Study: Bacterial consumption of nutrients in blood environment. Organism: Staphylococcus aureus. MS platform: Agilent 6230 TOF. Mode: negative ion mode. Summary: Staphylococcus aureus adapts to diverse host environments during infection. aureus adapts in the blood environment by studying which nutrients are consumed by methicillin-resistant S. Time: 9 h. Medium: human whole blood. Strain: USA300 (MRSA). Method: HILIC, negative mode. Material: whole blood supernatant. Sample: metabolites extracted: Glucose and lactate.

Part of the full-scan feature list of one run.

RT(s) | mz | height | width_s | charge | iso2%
7 | 201.040 | 9.1e3 | 16 | - | -
10 | 61.439 | 6.7e3 | 10 | - | -
11 | 203.046 | 6.9e3 | 14 | - | -
11 | 499.139 | 6.7e3 | 7 | - | -
13 | 203.962 | 6.7e3 | 9 | - | -
15 | 284.967 | 6.7e3 | 10 | - | -
17 | 162.975 | 7.7e3 | 19 | - | -
18 | 180.030 | 7.0e3 | 29 | - | -
18 | 193.933 | 6.7e3 | 4 | - | -
18 | 381.220 | 6.5e3 | 12 | - | -
19 | 176.964 | 7.8e3 | 13 | - | -
20 | 133.945 | 2.2e4 | 11 | - | -
20 | 214.923 | 9.9e3 | 11 | - | -
20 | 323.165 | 9.4e3 | 15 | - | -
20 | 400.921 | 6.6e3 | 10 | - | -
21 | 427.090 | 8.3e3 | 23 | - | -
22 | 204.976 | 1.2e4 | 12 | - | -
23 | 111.863 | 8.9e3 | 9 | - | -
23 | 213.956 | 7.5e3 | 15 | - | -
23 | 195.033 | 7.0e3 | 28 | - | -
24 | 288.926 | 7.2e3 | 16 | - | -
24 | 443.093 | 6.5e3 | 35 | - | -
26 | 217.038 | 6.8e3 | 8 | - | -
26 | 203.959 | 6.2e3 | 10 | - | -
26 | 314.050 | 6.2e3 | 11 | - | -
27 | 232.931 | 8.2e3 | 20 | - | -
27 | 251.079 | 8.2e3 | 13 | - | -
28 | 267.113 | 1.4e4 | 17 | - | -
28 | 485.136 | 7.9e3 | 16 | - | -
29 | 1021.619 | 1.0e4 | 25 | - | -
29 | 176.945 | 7.6e3 | 8 | - | -
30 | 441.109 | 7.2e3 | 22 | - | -
30 | 429.084 | 6.4e3 | 21 | - | -
30 | 203.964 | 6.4e3 | 8 | - | -
30 | 400.927 | 6.1e3 | 9 | - | -
31 | 323.162 | 1.0e4 | 15 | - | -
31 | 239.059 | 6.3e3 | 10 | - | -
32 | 286.921 | 8.7e3 | 15 | - | -
32 | 1037.993 | 7.8e3 | 11 | - | -
34 | 214.926 | 1.0e4 | 8 | - | -
35 | 133.944 | 2.4e4 | 13 | - | -
35 | 238.891 | 9.6e3 | 22 | - | -
36 | 204.972 | 8.6e3 | 10 | - | -
36 | 370.128 | 7.5e3 | 11 | - | -
36 | 284.045 | 6.7e3 | 8 | - | -
37 | 133.948 | 2.3e4 | 12 | - | -
37 | 353.209 | 1.1e4 | 13 | - | -
37 | 242.096 | 8.3e3 | 10 | - | -
37 | 395.137 | 7.7e3 | 12 | - | -
38 | 201.040 | 8.6e3 | 16 | - | -
38 | 393.172 | 8.5e3 | 24 | - | -
38 | 232.929 | 6.9e3 | 8 | - | -
38 | 110.976 | 6.8e3 | 39 | - | -
38 | 61.438 | 6.7e3 | 12 | - | -
40 | 288.926 | 7.8e3 | 8 | - | -
40 | 248.038 | 6.8e3 | 5 | - | -
41 | 351.056 | 6.1e3 | 16 | - | -
42 | 723.533 | 3.3e4 | 15 | 1 | -
42 | 751.564 | 9.5e3 | 13 | 1 | -
42 | 302.923 | 8.3e3 | 14 | - | -
43 | 498.927 | 2.8e4 | 12 | - | -
43 | 218.996 | 2.5e4 | 15 | - | -
43 | 399.948 | 2.4e4 | 4 | - | -
43 | 438.042 | 1.8e4 | 5 | - | -
43 | 401.945 | 1.6e4 | 7 | - | -
43 | 535.180 | 1.4e4 | 14 | - | -
43 | 293.036 | 1.1e4 | 12 | - | -
43 | 450.081 | 1.1e4 | 8 | - | -
43 | 400.938 | 9.5e3 | 13 | - | -
44 | 382.987 | 3.3e4 | 7 | 1 | -
44 | 201.018 | 3.2e4 | 11 | - | -
44 | 492.151 | 3.0e4 | 15 | 1 | -
44 | 190.992 | 2.7e4 | 14 | - | -
44 | 266.887 | 2.5e4 | 15 | - | -
44 | 448.107 | 2.3e4 | 14 | - | -
44 | 807.083 | 2.1e4 | 5 | - | -
44 | 310.836 | 2.0e4 | 6 | - | -
44 | 606.997 | 1.9e4 | 5 | - | -
44 | 247.040 | 1.8e4 | 6 | - | -
44 | 261.008 | 1.5e4 | 14 | - | -
44 | 812.041 | 1.4e4 | 5 | - | -
44 | 1124.002 | 1.4e4 | 14 | - | -
44 | 516.170 | 1.4e4 | 13 | - | -
44 | 562.212 | 1.3e4 | 8 | - | -
44 | 240.983 | 1.3e4 | 15 | - | -
44 | 476.139 | 1.2e4 | 13 | - | -
44 | 93.030 | 1.2e4 | 6 | - | -
44 | 536.169 | 1.2e4 | 14 | - | -
44 | 226.017 | 1.1e4 | 4 | - | -
44 | 308.840 | 9.8e3 | 12 | - | -
44 | 224.938 | 9.8e3 | 4 | - | -
44 | 631.994 | 9.4e3 | 6 | - | -
44 | 275.017 | 8.9e3 | 13 | - | -
44 | 312.835 | 8.8e3 | 4 | - | -
44 | 301.110 | 7.4e3 | 10 | - | -
44 | 531.169 | 7.2e3 | 5 | - | -
44 | 465.003 | 7.1e3 | 6 | - | -
44 | 420.072 | 6.8e3 | 12 | - | -
44 | 546.193 | 6.8e3 | 6 | - | -
44 | 413.993 | 6.3e3 | 4 | - | -
